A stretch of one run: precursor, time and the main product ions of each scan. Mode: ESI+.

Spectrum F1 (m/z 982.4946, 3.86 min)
(110.0725, 7); (169.0953, 8); (187.1082, 12); (223.1545, 18); (251.1497, 27); (286.1746, 5); (288.1561, 6); (298.1401, 17); (417.2104, 6); (419.2357, 6); (445.2064, 10); (528.2433, 15); (546.2559, 26); (547.2589, 11); (548.2739, 8); (695.3470, 8); (732.3535, 30); (733.3529, 9); (778.3900, 10); (796.3969, 16); (797.4045, 9); (982.4944, 100)

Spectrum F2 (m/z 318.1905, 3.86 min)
(103.0553, 15); (120.0811, 100); (121.0843, 8); (129.1022, 67); (130.1037, 6); (138.1255, 6); (139.0867, 9); (141.1047, 9); (155.1171, 8); (166.0881, 19); (167.0847, 8); (183.1485, 20); (184.1073, 15); (186.1321, 6); (200.1730, 7); (209.0915, 31); (210.1597, 6); (226.1173, 18); (227.1051, 7); (231.1483, 6); (244.1286, 7); (258.1591, 9)

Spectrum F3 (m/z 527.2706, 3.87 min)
(110.0718, 11); (120.0810, 22); (141.1025, 8); (166.0604, 8); (169.0973, 14); (181.1072, 13); (187.1074, 100); (188.1100, 9); (192.0762, 16); (209.1029, 71); (210.1052, 9); (237.1223, 14); (298.1381, 18); (322.1861, 33); (323.1871, 7); (445.2046, 5)

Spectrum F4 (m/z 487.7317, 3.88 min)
(103.0555, 7); (110.0717, 40); (120.0814, 100); (121.0843, 13); (143.1181, 5); (159.0920, 4); (162.0896, 7); (166.0619, 5); (169.0973, 7); (178.1325, 7); (181.1077, 8); (187.1066, 23); (192.0762, 6); (203.0661, 5); (207.1124, 17); (209.1024, 16); (223.1538, 25); (251.1492, 20); (260.0862, 7); (298.1392, 7); (384.1859, 10); (466.2401, 5)

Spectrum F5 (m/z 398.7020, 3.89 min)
(110.0726, 100); (115.0509, 30); (120.0806, 79); (129.1026, 53); (130.1080, 36); (136.0890, 31); (138.0644, 28); (144.1024, 36); (155.1208, 34); (157.0612, 40); (159.0897, 35); (171.1107, 29); (181.1092, 31); (186.1329, 30); (192.0726, 38); (209.1004, 60); (211.1547, 57); (223.1570, 34); (286.1478, 32); (299.2122, 29); (322.1837, 37); (371.2020, 39)

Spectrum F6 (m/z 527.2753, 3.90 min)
(110.0720, 11); (120.0815, 23); (136.0872, 5); (141.1025, 9); (166.0611, 12); (169.0972, 16); (181.1079, 19); (187.1087, 100); (188.1106, 9); (192.0766, 23); (209.1041, 91); (210.1054, 10); (298.1390, 19); (304.1759, 5); (322.1872, 44); (323.1893, 7); (376.1963, 5); (445.2062, 4)

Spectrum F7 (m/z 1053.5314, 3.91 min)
(187.1075, 7); (209.1030, 23); (298.1391, 12); (322.1869, 37); (323.1900, 9); (376.1960, 5); (445.2071, 7); (490.2736, 6); (528.2421, 9); (546.2539, 19); (547.2583, 6); (619.3160, 11); (659.3400, 4); (732.3527, 21); (733.3574, 9); (766.3876, 8); (767.3893, 5); (845.4390, 6); (849.4197, 5); (867.4338, 15); (868.4357, 9); (1053.5327, 100)

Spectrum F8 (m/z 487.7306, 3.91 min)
(103.0551, 9); (110.0713, 56); (120.0808, 100); (121.0844, 10); (129.1021, 15); (136.0795, 12); (162.0904, 11); (166.0590, 10); (181.1074, 15); (185.1276, 11); (187.1065, 33); (203.0631, 12); (207.1102, 26); (209.1025, 25); (217.0990, 9); (223.1555, 25); (237.1233, 9); (251.1479, 30); (260.0902, 9); (284.1927, 12); (298.1374, 13); (384.1845, 24)

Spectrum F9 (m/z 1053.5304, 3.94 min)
(187.1058, 7); (209.1025, 26); (298.1378, 19); (322.1865, 39); (323.1901, 10); (376.1962, 7); (445.2053, 11); (490.2745, 7); (528.2421, 9); (529.2521, 6); (546.2523, 23); (547.2570, 6); (619.3118, 7); (732.3544, 24); (733.3573, 14); (766.3834, 11); (767.3892, 8); (845.4385, 8); (849.4235, 7); (867.4319, 23); (868.4344, 9); (1053.5299, 100)

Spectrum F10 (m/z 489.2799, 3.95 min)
(103.0535, 11); (110.0712, 57); (120.0808, 100); (129.1016, 20); (141.1010, 10); (156.0735, 17); (157.1333, 19); (159.0898, 23); (169.0964, 16); (178.1317, 24); (185.1273, 20); (185.1625, 11); (186.1238, 14); (187.1063, 67); (203.0649, 13); (209.0992, 16); (223.1536, 48); (251.1496, 20); (260.0881, 11); (298.1363, 15); (322.1850, 17); (384.1829, 17)

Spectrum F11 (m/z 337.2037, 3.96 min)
(120.0809, 5); (129.1024, 83); (130.0651, 34); (132.0805, 30); (141.1018, 16); (142.0642, 10); (144.0807, 6); (147.1126, 6); (157.1331, 29); (158.0592, 6); (159.0914, 100); (160.0939, 10); (169.0956, 8); (170.0596, 42); (171.0905, 5); (186.1229, 29); (199.0850, 9); (204.1329, 6); (227.0797, 10); (229.1528, 7); (246.1797, 13); (303.1997, 11)

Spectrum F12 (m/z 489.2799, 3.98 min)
(110.0710, 79); (120.0812, 84); (129.1024, 40); (136.0784, 28); (138.0678, 18); (141.1007, 23); (157.1339, 17); (159.0920, 16); (166.0580, 15); (169.0974, 24); (169.1330, 13); (178.1353, 18); (185.1260, 22); (185.1648, 27); (187.1057, 100); (188.1125, 18); (209.1000, 31); (223.1529, 56); (227.1076, 17); (251.1489, 34); (298.1370, 46); (322.1848, 15)

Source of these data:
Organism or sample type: Homo sapiens
Instrument: maXis
Study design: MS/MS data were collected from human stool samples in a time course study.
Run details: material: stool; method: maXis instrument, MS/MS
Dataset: Human Stool Study from Human Stool
